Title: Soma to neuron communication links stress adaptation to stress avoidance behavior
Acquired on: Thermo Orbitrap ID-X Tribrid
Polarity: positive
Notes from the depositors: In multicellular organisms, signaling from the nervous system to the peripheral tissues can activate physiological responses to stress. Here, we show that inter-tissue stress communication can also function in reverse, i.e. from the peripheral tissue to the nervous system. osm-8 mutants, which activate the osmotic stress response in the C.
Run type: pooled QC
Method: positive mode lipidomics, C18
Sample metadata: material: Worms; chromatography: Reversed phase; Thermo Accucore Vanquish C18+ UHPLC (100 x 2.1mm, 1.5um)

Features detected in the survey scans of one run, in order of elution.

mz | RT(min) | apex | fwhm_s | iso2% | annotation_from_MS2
838.632 | 14.44 | 2.3e6 | 11 | 14 |
726.544 | 14.49 | 2.7e6 | 9 | - | C41H77NO7P+
812.616 | 14.51 | 6.8e6 | 11 | 14 | PC 38:3, C46H86NO8P [M+H]+
744.554 | 14.54 | 1.7e7 | 8 | 12 |
706.538 | 14.56 | 3.2e6 | 8 | 11 | PE 33:0, C38H76NO8P [M+H]+
807.659 | 14.61 | 7.8e6 | 8 | 13 | C44H92N2O8P+
732.554 | 14.64 | 1.8e7 | 9 | 11 | PE 35:1, C40H78NO8P [M+H]+
762.601 | 14.64 | 4.1e6 | 8 | 13 | C42H84NO8P [M+H]+
752.559 | 14.72 | 5.9e6 | 8 | 13 |
800.616 | 14.77 | 1.5e8 | 11 | 14 | C45H86NO8P [M+H]+
774.601 | 14.79 | 1.3e7 | 12 | 13 |
822.598 | 14.79 | 4.6e6 | 12 | 13 | C45H86NNaO8P+
858.669 | 14.79 | 4.1e6 | 12 | 15 |
658.598 | 14.87 | 2.2e6 | 8 | 11 |
716.559 | 14.89 | 3.0e6 | 12 | 12 | C40H78NO7P [M+H]+
764.558 | 14.92 | 2.3e6 | 6 | 19 |
672.577 | 14.94 | 3.5e7 | 8 | 11 | C39H78NO7+
700.608 | 14.94 | 2.1e7 | 8 | 11 |
713.604 | 14.94 | 7.0e6 | 8 | 11 |
742.656 | 14.94 | 4.5e6 | 8 | 12 |
677.532 | 14.94 | 4.1e6 | 8 | 12 | C39H74NaO7+
483.477 | 14.94 | 2.2e6 | 8 | - | C31H63O3+
655.551 | 14.94 | 2.2e6 | 8 | 11 | C39H75O7+
732.554 | 14.97 | 1.0e7 | 11 | 12 | PE 35:1, C40H78NO8P [M+H]+
794.569 | 14.97 | 3.5e6 | 8 | - | PE 40:5, C45H80NO8P [M+H]+
762.601 | 14.99 | 2.1e6 | 9 | 15 | PC 34:0, C42H84NO8P [M+H]+
728.559 | 15.02 | 5.6e6 | 9 | 12 | C41H78NO7P [M+H]+
770.569 | 15.07 | 6.0e6 | 9 | 12 | PE 38:3, C43H80NO8P [M+H]+
759.637 | 15.10 | 1.4e7 | 9 | 12 | SM 38:1;O2, C43H87N2O6P [M+H]+
754.575 | 15.10 | 3.0e6 | 8 | 12 | C43H80NO7P [M+H]+
786.601 | 15.10 | 2.7e6 | 9 | - | PC 36:2, C44H84NO8P [M+H]+
826.632 | 15.12 | 1.0e7 | 8 | 15 | C47H88NO8P [M+H]+
702.543 | 15.12 | 2.2e6 | 9 | 10 | C39H77NO7P+
791.664 | 15.17 | 3.6e6 | 8 | 14 |
752.559 | 15.20 | 9.9e6 | 6 | - |
720.554 | 15.20 | 2.1e6 | 8 | 10 | PE 34:0, C39H78NO8P [M+H]+
742.575 | 15.22 | 5.2e6 | 8 | 13 | C42H81NO7P+
772.625 | 15.25 | 4.8e6 | 11 | 14 | PC O-36:2, C44H86NO7P [M+H]+
758.569 | 15.30 | 2.0e7 | 9 | 13 |
814.632 | 15.30 | 9.1e6 | 11 | 13 | C46H88NO8P [M+H]+
730.575 | 15.30 | 4.6e6 | 9 | 10 |
789.648 | 15.32 | 9.0e7 | 9 | 13 |
762.601 | 15.32 | 2.5e6 | 9 | 12 | C42H84NO8P [M+H]+
788.616 | 15.35 | 3.9e7 | 11 | 12 | PC 36:1, C44H86NO8P [M+H]+
732.554 | 15.35 | 1.3e7 | 8 | 12 | PE 35:1, C40H78NO8P [M+H]+
846.669 | 15.35 | 2.6e6 | 9 | 15 |
704.559 | 15.45 | 4.0e6 | 8 | 10 | C39H79NO7P+
728.559 | 15.50 | 3.4e7 | 8 | 11 | C41H79NO7P+
622.541 | 15.50 | 2.0e6 | 6 | 8 | DG 35:3, C38H68O5 [M+NH4]+
754.574 | 15.53 | 2.9e6 | 8 | - | C43H81NO7P+
690.543 | 15.55 | 3.6e6 | 8 | 10 | C38H76NO7P [M+H]+
804.656 | 15.55 | 3.2e6 | 8 | 14 | C45H90NO10+
821.674 | 15.58 | 2.3e6 | 9 | 14 | C45H94N2O8P+
672.556 | 15.73 | 7.0e6 | 8 | 12 | DG 39:6, C42H70O5 [M+NH4]+
772.585 | 15.76 | 2.4e6 | 8 | - | C43H83NO8P+
730.574 | 15.78 | 4.2e7 | 8 | 12 |
1460.142 | 15.78 | 2.2e6 | 6 | - |
1476.137 | 15.81 | 1.9e6 | 6 | 48 |
746.569 | 15.83 | 2.6e7 | 8 | 12 |
692.559 | 15.83 | 2.1e6 | 8 | 11 | C38H79NO7P+
742.575 | 15.83 | 1.9e6 | 8 | - | C42H81NO7P+
716.559 | 15.86 | 1.2e7 | 8 | 8 | C40H79NO7P+
776.616 | 15.86 | 6.8e6 | 8 | 12 | C43H87NO8P+
803.663 | 15.86 | 3.8e6 | 8 | - |
754.574 | 15.88 | 1.2e7 | 8 | 12 | C43H81NO7P+
786.637 | 15.91 | 6.0e6 | 9 | 14 |
814.631 | 15.93 | 3.2e7 | 9 | 14 | C46H88NO8P [M+H]+
872.685 | 15.93 | 2.2e6 | 8 | 16 |
773.653 | 15.96 | 7.7e7 | 8 | 12 | C44H90N2O6P+
636.556 | 15.98 | 3.8e6 | 8 | 8 | DG 36:3, C39H70O5 [M+NH4]+
795.635 | 15.98 | 3.0e6 | 8 | 15 |
714.624 | 16.01 | 3.7e6 | 6 | 11 | C42H84NO7+
744.590 | 16.06 | 2.5e6 | 8 | 12 | C42H83NO7P+
803.663 | 16.14 | 2.6e7 | 8 | 12 |
786.645 | 16.14 | 2.4e7 | 8 | 14 | C45H88NO9+
669.603 | 16.14 | 1.1e7 | 8 | 11 | C41H81O6+
718.575 | 16.14 | 9.0e6 | 9 | 12 | C40H81NO7P+
714.661 | 16.14 | 8.3e6 | 8 | 13 | C43H88NO6+
727.656 | 16.14 | 5.1e6 | 6 | 14 |
686.629 | 16.14 | 4.3e6 | 8 | 11 |
742.575 | 16.14 | 3.7e6 | 17 | - | C42H81NO7P+
772.621 | 16.14 | 3.1e6 | 8 | 13 | PC O-36:2, C44H86NO7P [M+H]+
768.634 | 16.14 | 2.3e6 | 8 | 16 | C45H85NO8 [M+H]+
716.559 | 16.16 | 1.2e7 | 8 | - | C40H79NO7P+
802.632 | 16.16 | 3.4e6 | 12 | - | C45H89NO8P+
864.647 | 16.16 | 2.1e6 | 8 | 18 | C50H90NO8P [M+H]+
756.590 | 16.19 | 5.2e6 | 8 | 12 | C43H82NO7P [M+H]+
660.556 | 16.24 | 2.0e7 | 6 | 10 | C41H70O5 [M+NH4]+
688.587 | 16.24 | 3.8e6 | 6 | 13 |
665.512 | 16.24 | 2.7e6 | 6 | - |
731.606 | 16.26 | 3.2e6 | 8 | 12 | C41H84N2O6P+
734.570 | 16.29 | 2.1e6 | 8 | 10 | PE 35:0, C40H80NO8P [M+H]+
772.585 | 16.31 | 5.2e6 | 11 | 14 | C43H83NO8P+
835.690 | 16.34 | 9.4e6 | 8 | 15 | C46H96N2O8P+
744.590 | 16.36 | 2.7e7 | 8 | 13 | C42H83NO7P+
828.648 | 16.36 | 5.7e6 | 9 | 15 | C47H91NO8P+
605.584 | 16.36 | 5.3e6 | 6 | 10 |
679.431 | 16.36 | 2.4e6 | 8 | 9 |
662.572 | 16.36 | 1.9e6 | 8 | 11 | DG 38:4, C41H72O5 [M+NH4]+
718.575 | 16.41 | 2.1e7 | 8 | 10 |
802.632 | 16.41 | 1.3e7 | 9 | 14 | C45H89NO8P+
774.637 | 16.41 | 8.2e6 | 9 | 13 | PC O-36:1, C44H88NO7P [M+H]+
728.640 | 16.51 | 1.3e7 | 8 | 12 | C43H86NO7+
756.590 | 16.51 | 3.8e6 | 6 | 14 | C43H83NO7P+
770.687 | 16.51 | 3.2e6 | 6 | - |
705.564 | 16.51 | 3.2e6 | 8 | - |
700.608 | 16.54 | 2.9e7 | 6 | 11 | C41H82NO7+
741.635 | 16.54 | 4.6e6 | 8 | 12 |
760.585 | 16.54 | 2.7e6 | 9 | - | PE 37:1, C42H82NO8P [M+H]+
586.541 | 16.54 | 2.6e6 | 6 | - |
558.509 | 16.57 | 6.9e6 | 6 | - | C33H68NO5+
775.668 | 16.57 | 5.1e6 | 9 | 13 | C44H91N2O6P [M+H]+
1098.985 | 16.57 | 2.2e6 | 6 | 27 |
730.574 | 16.59 | 1.3e8 | 8 | 11 |
1460.141 | 16.59 | 1.2e7 | 6 | 46 |
610.577 | 16.59 | 1.1e7 | 8 | 6 | C38H76NO4+
592.566 | 16.59 | 5.0e6 | 8 | 9 |
752.556 | 16.59 | 2.1e6 | 11 | 13 |
817.679 | 16.62 | 1.2e7 | 8 | - |
525.488 | 16.62 | 4.7e6 | 8 | - | C33H65O4+
542.514 | 16.62 | 3.3e6 | 8 | - | C33H68NO4+
624.556 | 16.64 | 3.8e6 | 9 | 8 | DG 35:2, C38H70O5 [M+NH4]+
570.546 | 16.64 | 2.5e6 | 8 | 9 |
758.221 | 16.64 | 2.0e6 | 6 | 48 |
642.603 | 16.69 | 1.2e7 | 8 | 10 | C39H80NO5+
787.668 | 16.72 | 1.2e7 | 9 | 14 |
758.606 | 16.74 | 2.9e6 | 8 | 12 | C43H85NO7P+
760.585 | 16.79 | 6.2e6 | 9 | 13 | PE 37:1, C42H82NO8P [M+H]+
800.661 | 16.79 | 5.5e6 | 8 | 15 | C46H90NO9+
756.590 | 16.79 | 4.2e6 | 8 | - | C43H83NO7P+
732.590 | 16.82 | 9.3e7 | 8 | 11 |
1464.173 | 16.82 | 6.0e6 | 8 | 47 |
817.679 | 16.84 | 5.1e7 | 9 | 14 |
816.648 | 16.84 | 4.1e6 | 9 | 12 | C46H90NO8P [M+H]+
790.631 | 16.84 | 2.1e6 | 8 | 15 | C44H89NO8P+
786.601 | 16.92 | 2.6e6 | 6 | 12 | C44H85NO8P+
832.687 | 16.97 | 4.6e6 | 8 | 16 | C47H93NO10 [M+H]+
718.574 | 17.00 | 2.5e6 | 8 | 11 | C40H81NO7P+
572.525 | 17.02 | 1.0e7 | 6 | 8 | C34H70NO5+
758.605 | 17.02 | 7.5e6 | 6 | 12 |
638.572 | 17.02 | 6.7e6 | 8 | 9 | DG 36:2, C39H72O5 [M+NH4]+
600.556 | 17.02 | 6.0e6 | 6 | 10 |
1127.016 | 17.02 | 3.6e6 | 6 | 31 |
849.705 | 17.02 | 2.5e6 | 8 | 17 | C47H98N2O8P+
1059.647 | 17.10 | 3.1e6 | 6 | 26 |
801.684 | 17.12 | 2.6e6 | 9 | - |
774.600 | 17.17 | 5.7e6 | 8 | 13 | C43H85NO8P+
814.677 | 17.17 | 3.1e6 | 8 | 16 | C47H92NO9+
744.590 | 17.20 | 1.4e7 | 8 | 11 | C42H83NO7P+
594.582 | 17.20 | 4.8e6 | 6 | 8 |
720.590 | 17.20 | 2.0e6 | 6 | 14 | C40H83NO7P+
624.592 | 17.22 | 6.0e7 | 8 | 8 | C39H77NO4 [M+H]+
606.582 | 17.22 | 2.3e7 | 8 | 10 | C39H76NO3+
831.695 | 17.22 | 5.0e6 | 8 | - |
646.574 | 17.22 | 3.5e6 | 8 | 9 |
1248.178 | 17.22 | 2.6e6 | 6 | - | C78H155N2O8+
669.650 | 17.22 | 2.5e6 | 8 | 10 |
742.655 | 17.25 | 1.4e7 | 6 | 13 | C44H88NO7+
770.687 | 17.25 | 5.6e6 | 6 | 16 |
656.619 | 17.33 | 3.9e6 | 6 | - | C40H82NO5+
742.692 | 17.35 | 9.0e6 | 8 | 14 |
801.684 | 17.35 | 8.4e6 | 9 | 16 |
697.634 | 17.35 | 8.3e6 | 8 | 12 | C43H85O6+
714.661 | 17.35 | 3.6e6 | 8 | 14 | C43H88NO6+
740.676 | 17.35 | 2.6e6 | 8 | - |
712.645 | 17.35 | 2.5e6 | 6 | - | C43H86NO6+
755.687 | 17.38 | 2.7e6 | 8 | 13 |
794.608 | 17.38 | 1.8e6 | 8 | 18 |
814.676 | 17.40 | 1.8e7 | 6 | 15 | C47H92NO9+
746.606 | 17.40 | 1.0e7 | 8 | 13 | C42H85NO7P+
774.601 | 17.40 | 2.7e6 | 9 | 10 | C43H85NO8P+
742.598 | 17.40 | 2.3e6 | 8 | - |
744.590 | 17.43 | 4.8e6 | 8 | - | C42H83NO7P+
831.695 | 17.45 | 8.9e6 | 9 | 16 |
800.616 | 17.48 | 2.9e6 | 8 | 15 | C45H87NO8P+
863.721 | 17.58 | 2.1e6 | 9 | 17 | C48H100N2O8P+
746.606 | 17.61 | 8.3e6 | 8 | 12 | C42H85NO7P+
638.608 | 17.61 | 2.3e6 | 8 | - | C40H80NO4+
670.635 | 17.68 | 2.0e6 | 6 | - | C41H83NO5 [M+H]+
788.616 | 17.71 | 3.4e6 | 8 | 14 | C44H87NO8P+
828.692 | 17.71 | 2.4e6 | 9 | 11 |
728.640 | 17.71 | 2.3e6 | 6 | 14 | C43H86NO7+
756.671 | 17.71 | 2.1e6 | 6 | 15 | C45H90NO7+
758.606 | 17.73 | 3.0e6 | 9 | 13 |
608.598 | 17.78 | 2.5e7 | 6 | 10 | C39H78NO3+
590.587 | 17.78 | 5.4e6 | 6 | 10 | C39H76NO2+
630.580 | 17.78 | 2.4e6 | 6 | 9 | C39H77NNaO3+
638.608 | 17.81 | 1.7e7 | 8 | 9 |
620.598 | 17.81 | 6.3e6 | 8 | 9 |
652.588 | 17.83 | 3.2e6 | 8 | 10 | DG 37:2, C40H74O5 [M+NH4]+
670.634 | 17.88 | 1.4e7 | 6 | 10 | C41H83NO5 [M+H]+
598.577 | 17.91 | 4.8e6 | 6 | 9 |
828.692 | 17.91 | 4.3e6 | 6 | 15 | C48H94NO9+
553.519 | 17.91 | 3.8e6 | 6 | 9 |
570.546 | 17.91 | 3.6e6 | 6 | - | C35H72NO4+
788.616 | 17.91 | 3.1e6 | 8 | 13 | PE 39:1, C44H86NO8P [M+H]+
845.710 | 17.99 | 4.9e6 | 9 | 16 |
808.624 | 18.06 | 4.8e6 | 6 | 20 |
652.624 | 18.11 | 1.0e7 | 6 | 10 | C41H81NO4 [M+H]+
634.613 | 18.11 | 3.3e6 | 6 | - | C41H79NO3 [M+H]+
706.598 | 18.11 | 2.7e6 | 6 | - | C43H80NO6+
744.592 | 18.16 | 1.3e7 | 6 | 16 |
772.624 | 18.16 | 5.0e6 | 6 | 15 |
640.588 | 18.16 | 2.1e6 | 8 | - | DG 36:1, C39H74O5 [M+NH4]+
610.613 | 18.19 | 5.7e6 | 6 | 10 | C39H79NO3 [M+H]+
770.687 | 18.19 | 3.6e6 | 6 | 15 |
802.632 | 18.19 | 3.1e6 | 8 | 14 | PE 40:1, C45H88NO8P [M+H]+
668.582 | 18.21 | 3.5e6 | 6 | 11 |
600.556 | 18.21 | 1.8e6 | 6 | - |
647.459 | 18.26 | 1.2e8 | 6 | 11 |
652.624 | 18.29 | 4.7e7 | 8 | 10 | C41H81NO4 [M+H]+
634.613 | 18.29 | 1.5e7 | 8 | 9 | C41H80NO3+
622.613 | 18.29 | 5.7e6 | 6 | 8 |
739.729 | 18.29 | 3.8e6 | 6 | - |
753.744 | 18.29 | 1.9e6 | 6 | - |
674.606 | 18.32 | 3.3e6 | 8 | 10 |
697.682 | 18.32 | 2.5e6 | 8 | 12 |
770.723 | 18.32 | 2.0e6 | 6 | 17 |
725.665 | 18.32 | 1.8e6 | 8 | 12 | C45H89O6+
684.650 | 18.37 | 4.3e6 | 6 | 12 | C42H85NO5 [M+H]+
842.708 | 18.37 | 2.3e6 | 8 | 19 | C49H96NO9+
720.614 | 18.39 | 2.7e6 | 6 | - | C44H82NO6+
814.671 | 18.57 | 8.9e6 | 6 | 18 |
666.640 | 18.57 | 6.9e6 | 8 | 9 | C42H84NO4+
648.629 | 18.57 | 2.0e6 | 8 | - | C42H81NO3 [M+H]+
694.598 | 18.60 | 8.8e6 | 6 | 13 | C42H76O6 [M+NH4]+
722.630 | 18.60 | 4.0e6 | 6 | 11 |
666.640 | 18.75 | 1.3e7 | 6 | 10 |
636.629 | 18.75 | 8.7e6 | 8 | 10 | C41H81NO3 [M+H]+
648.629 | 18.75 | 3.7e6 | 6 | 11 | C42H81NO3 [M+H]+
698.666 | 18.80 | 4.5e6 | 8 | 13 |
708.613 | 18.85 | 8.1e6 | 8 | 10 | C43H82NO6+
736.645 | 18.85 | 3.5e6 | 8 | 16 |
698.645 | 18.87 | 2.6e6 | 6 | - |
598.577 | 18.90 | 2.2e6 | 6 | - |
626.608 | 18.90 | 2.1e6 | 6 | - |
680.655 | 19.00 | 3.2e6 | 6 | - | C43H85NO4 [M+H]+
734.629 | 19.00 | 2.0e6 | 12 | - | TG 42:3, C45H80O6 [M+NH4]+
962.724 | 19.03 | 5.1e6 | 6 | 26 | TG 60:15, C63H92O6 [M+NH4]+
750.661 | 19.05 | 2.0e6 | 6 | 12 |
780.629 | 19.08 | 7.1e6 | 8 | 18 |
722.629 | 19.08 | 5.8e6 | 8 | - | C44H80O6 [M+NH4]+
638.645 | 19.08 | 3.2e6 | 6 | - | C41H83NO3 [M+H]+
696.614 | 19.10 | 3.4e6 | 8 | 12 | TG 39:1, C42H78O6 [M+NH4]+
680.655 | 19.15 | 8.0e6 | 6 | 9 | C43H85NO4 [M+H]+
662.645 | 19.15 | 2.3e6 | 6 | - | C43H83NO3 [M+H]+
722.629 | 19.25 | 4.1e6 | 9 | 11 | TG 41:2, C44H80O6 [M+NH4]+
938.723 | 19.28 | 2.0e6 | 9 | 23 | TG 58:13, C61H92O6 [M+NH4]+
748.645 | 19.30 | 4.5e6 | 8 | - | TG 43:3, C46H82O6 [M+NH4]+
710.629 | 19.33 | 1.9e6 | 15 | 11 | TG 40:1, C43H80O6 [M+NH4]+
714.639 | 19.36 | 6.8e6 | 6 | 14 | C46H84NO4+
742.671 | 19.36 | 3.2e6 | 6 | 18 |
964.739 | 19.36 | 2.6e6 | 8 | - |
694.671 | 19.38 | 3.0e6 | 6 | - | C44H88NO4+
900.707 | 19.43 | 3.0e6 | 6 | 19 | TG 55:11, C58H90O6 [M+NH4]+
812.655 | 19.46 | 1.0e8 | 6 | 17 |
840.686 | 19.46 | 2.2e7 | 6 | 19 |
882.733 | 19.46 | 5.7e6 | 6 | 22 |
853.681 | 19.46 | 4.7e6 | 6 | 15 |
795.629 | 19.46 | 4.4e6 | 6 | 19 |
817.610 | 19.46 | 4.3e6 | 6 | 17 |
838.670 | 19.46 | 3.9e6 | 6 | - |
964.739 | 19.51 | 2.0e6 | 6 | - |
748.645 | 19.58 | 2.9e6 | 6 | - | TG 43:3, C46H82O6 [M+NH4]+
876.707 | 19.58 | 1.9e6 | 12 | - | C56H90O6 [M+NH4]+
736.645 | 19.61 | 6.2e6 | 9 | 13 |
888.707 | 19.61 | 3.1e6 | 8 | - | C57H94NO6+
914.723 | 19.61 | 3.0e6 | 6 | - | C59H92O6 [M+NH4]+
690.639 | 19.61 | 2.3e6 | 8 | 13 | C44H84NO4+
764.677 | 19.61 | 2.2e6 | 8 | 14 | C47H90NO6+
724.645 | 19.63 | 3.2e6 | 8 | 14 | C44H86NO6+
940.739 | 19.68 | 7.5e6 | 8 | 25 | TG 58:12, C61H94O6 [M+NH4]+
676.660 | 19.71 | 5.3e6 | 6 | - | C44H86NO3+
746.738 | 19.71 | 2.9e6 | 6 | 15 |
704.692 | 19.71 | 2.6e6 | 6 | - |
762.660 | 19.76 | 1.4e7 | 6 | - |
790.692 | 19.76 | 3.5e6 | 6 | 14 |
902.723 | 19.79 | 1.1e7 | 6 | 21 | TG 55:10, C58H92O6 [M+NH4]+
966.754 | 19.79 | 2.9e6 | 8 | - | TG 60:13, C63H96O6 [M+NH4]+
788.676 | 19.84 | 3.0e6 | 14 | - | TG 46:4, C49H86O6 [M+NH4]+
678.639 | 19.84 | 2.8e6 | 8 | - | C43H84NO4+
890.723 | 19.84 | 2.5e6 | 17 | - |
750.660 | 19.86 | 1.2e7 | 8 | 15 | C46H88NO6+
776.676 | 19.91 | 1.5e7 | 8 | 23 | TG 45:3, C48H86O6 [M+NH4]+
916.738 | 19.91 | 4.4e6 | 12 | - | C59H98NO6+
826.692 | 19.91 | 2.3e6 | 8 | - | C52H88O6 [M+NH4]+
852.707 | 19.94 | 4.2e6 | 9 | - | C54H90O6 [M+NH4]+
928.738 | 19.96 | 2.7e7 | 6 | 24 | TG 57:11, C60H94O6 [M+NH4]+
956.770 | 19.96 | 4.4e6 | 6 | 24 |
666.640 | 19.96 | 2.7e6 | 6 | - | C42H84NO4+
878.723 | 19.99 | 7.2e6 | 9 | - |
802.692 | 19.99 | 5.2e6 | 14 | - | TG 47:4, C50H88O6 [M+NH4]+
738.661 | 19.99 | 3.3e6 | 9 | 11 |
814.692 | 19.99 | 3.2e6 | 17 | - | TG 48:5, C51H88O6 [M+NH4]+
742.671 | 19.99 | 2.7e6 | 6 | - |
764.676 | 20.01 | 1.2e7 | 9 | 14 |
664.660 | 20.01 | 2.5e6 | 9 | 12 |
734.738 | 20.01 | 2.0e6 | 11 | 13 |
692.655 | 20.04 | 1.8e7 | 6 | - | C44H86NO4+
762.733 | 20.04 | 7.1e6 | 6 | - |
720.686 | 20.04 | 5.8e6 | 6 | - |
776.749 | 20.04 | 3.4e6 | 6 | 15 |
675.628 | 20.04 | 2.6e6 | 5 | - | C44H83O4+
840.707 | 20.07 | 6.3e6 | 9 | - | C53H90O6 [M+NH4]+
942.754 | 20.09 | 2.1e7 | 6 | 28 | TG 58:11, C61H96O6 [M+NH4]+
776.676 | 20.09 | 2.1e7 | 6 | - | TG 45:3, C48H86O6 [M+NH4]+
866.723 | 20.09 | 7.9e6 | 9 | - | TG 52:7, C55H92O6 [M+NH4]+
970.785 | 20.09 | 3.2e6 | 6 | 26 |
846.754 | 20.09 | 2.4e6 | 6 | - |
892.738 | 20.12 | 7.5e6 | 12 | - | TG 54:8, C57H94O6 [M+NH4]+
916.738 | 20.12 | 6.6e6 | 6 | - | C59H98NO6+
678.675 | 20.14 | 1.5e7 | 6 | - | C44H88NO3+
904.738 | 20.14 | 1.4e7 | 9 | - | C58H98NO6+
748.754 | 20.14 | 1.1e7 | 6 | 16 |
752.676 | 20.14 | 7.0e6 | 8 | 12 | C46H90NO6+
762.769 | 20.14 | 6.2e6 | 6 | - |
706.707 | 20.14 | 4.3e6 | 6 | - |
661.649 | 20.14 | 3.7e6 | 5 | - |
718.671 | 20.14 | 1.9e6 | 11 | - |
854.723 | 20.17 | 1.2e7 | 9 | - | TG 51:6, C54H92O6 [M+NH4]+
828.707 | 20.17 | 7.4e6 | 12 | - | TG 49:5, C52H90O6 [M+NH4]+
918.754 | 20.19 | 1.1e7 | 11 | - |
774.769 | 20.19 | 2.4e6 | 6 | - |
790.691 | 20.22 | 4.1e7 | 6 | - |
818.723 | 20.22 | 7.7e6 | 6 | - |
860.770 | 20.22 | 3.5e6 | 6 | - |
704.691 | 20.22 | 3.4e6 | 8 | - | C46H90NO3+
881.742 | 20.24 | 1.3e7 | 11 | - |
930.754 | 20.24 | 1.2e7 | 11 | - | TG 57:10, C60H96O6 [M+NH4]+
816.707 | 20.24 | 1.1e7 | 12 | - | TG 48:4, C51H90O6 [M+NH4]+
740.676 | 20.24 | 2.1e6 | 6 | - |
944.770 | 20.27 | 9.9e6 | 9 | - | TG 58:10, C61H98O6 [M+NH4]+
680.655 | 20.29 | 1.1e7 | 6 | 12 | C43H86NO4+
663.629 | 20.29 | 5.3e6 | 6 | 10 |
708.687 | 20.29 | 3.5e6 | 8 | 12 |
706.671 | 20.29 | 2.6e6 | 6 | - |
778.691 | 20.32 | 2.4e7 | 8 | 15 | C48H92NO6+
880.738 | 20.32 | 2.1e7 | 11 | - | TG 53:7, C56H94O6 [M+NH4]+
842.723 | 20.32 | 1.7e7 | 11 | - | TG 50:5, C53H92O6 [M+NH4]+
750.733 | 20.32 | 6.9e6 | 8 | 13 |
848.770 | 20.32 | 3.4e6 | 6 | - |
807.726 | 20.32 | 2.5e6 | 9 | - |
956.770 | 20.35 | 1.4e7 | 6 | - | TG 59:11, C62H98O6 [M+NH4]+
478.389 | 20.35 | 4.4e6 | 79 | - | C29H52NO4+
906.754 | 20.37 | 3.8e7 | 6 | - |
830.723 | 20.37 | 1.9e7 | 12 | - | TG 49:4, C52H92O6 [M+NH4]+
935.788 | 20.37 | 3.3e6 | 6 | - |
754.691 | 20.37 | 2.0e6 | 8 | - | TG 43:0, C46H88O6 [M+NH4]+
694.670 | 20.40 | 3.4e7 | 6 | 13 |
764.749 | 20.40 | 1.7e7 | 6 | 17 |
766.691 | 20.40 | 1.2e7 | 8 | 15 | C47H92NO6+
722.702 | 20.40 | 1.1e7 | 6 | - |
778.764 | 20.40 | 9.9e6 | 5 | 17 |
677.644 | 20.40 | 8.9e6 | 6 | 12 | C44H85O4+
735.697 | 20.40 | 2.5e6 | 6 | - |
868.738 | 20.42 | 4.3e7 | 8 | - |
792.707 | 20.42 | 3.1e7 | 9 | - |
862.785 | 20.42 | 3.9e6 | 20 | - | C54H104NO6+
996.834 | 20.42 | 2.1e6 | 8 | - |
920.769 | 20.45 | 3.1e7 | 8 | - |
856.738 | 20.45 | 1.8e7 | 14 | - | TG 51:5, C54H94O6 [M+NH4]+
932.769 | 20.45 | 1.1e7 | 9 | - | TG 57:9, C60H98O6 [M+NH4]+
720.686 | 20.45 | 6.7e6 | 8 | - | C46H90NO4+
762.769 | 20.45 | 5.1e6 | 6 | 13 |
692.691 | 20.45 | 4.3e6 | 8 | 10 | C45H90NO3+
790.764 | 20.45 | 2.7e6 | 6 | - |
938.817 | 20.45 | 2.5e6 | 6 | - |
804.779 | 20.45 | 1.8e6 | 5 | - |
804.707 | 20.47 | 4.4e7 | 6 | - | TG 47:3, C50H90O6 [M+NH4]+
874.786 | 20.47 | 5.9e6 | 6 | - |
944.770 | 20.47 | 4.8e6 | 6 | - |
780.707 | 20.50 | 2.3e7 | 8 | 15 | TG 45:1, C48H90O6 [M+NH4]+
946.786 | 20.50 | 9.5e6 | 8 | - |
850.786 | 20.50 | 4.5e6 | 8 | - |
952.833 | 20.50 | 4.0e6 | 11 | - |
882.754 | 20.52 | 5.5e7 | 8 | - | TG 53:6, C56H96O6 [M+NH4]+
706.707 | 20.52 | 6.8e6 | 6 | - | C46H92NO3+
776.786 | 20.52 | 6.3e6 | 6 | 22 |
790.801 | 20.52 | 4.5e6 | 5 | 12 |
958.786 | 20.52 | 4.4e6 | 9 | - | TG 59:10, C62H100O6 [M+NH4]+
966.848 | 20.52 | 3.4e6 | 18 | - |
754.692 | 20.52 | 2.6e6 | 6 | - | TG 43:0, C46H88O6 [M+NH4]+
818.723 | 20.55 | 6.9e7 | 6 | - |
894.754 | 20.55 | 3.5e7 | 12 | - |
888.801 | 20.55 | 9.5e6 | 11 | - |
902.817 | 20.55 | 9.0e6 | 18 | - | C57H108NO6+
964.832 | 20.55 | 2.2e6 | 8 | - |
844.738 | 20.57 | 4.0e7 | 9 | - | TG 50:4, C53H94O6 [M+NH4]+
914.817 | 20.57 | 3.7e6 | 14 | - |
768.707 | 20.60 | 8.0e6 | 6 | 12 |
838.786 | 20.60 | 1.9e6 | 6 | - | C52H104NO6+
908.769 | 20.62 | 6.5e7 | 6 | - |
806.723 | 20.62 | 5.6e7 | 8 | - |
876.801 | 20.62 | 9.3e6 | 12 | - |
937.803 | 20.62 | 4.9e6 | 6 | - |
978.848 | 20.62 | 4.4e6 | 9 | - |
832.738 | 20.65 | 5.8e7 | 14 | - | TG 49:3, C52H94O6 [M+NH4]+
858.754 | 20.65 | 5.1e7 | 11 | - | TG 51:4, C54H96O6 [M+NH4]+
870.754 | 20.65 | 3.2e7 | 12 | - |
934.785 | 20.65 | 1.6e7 | 8 | - |
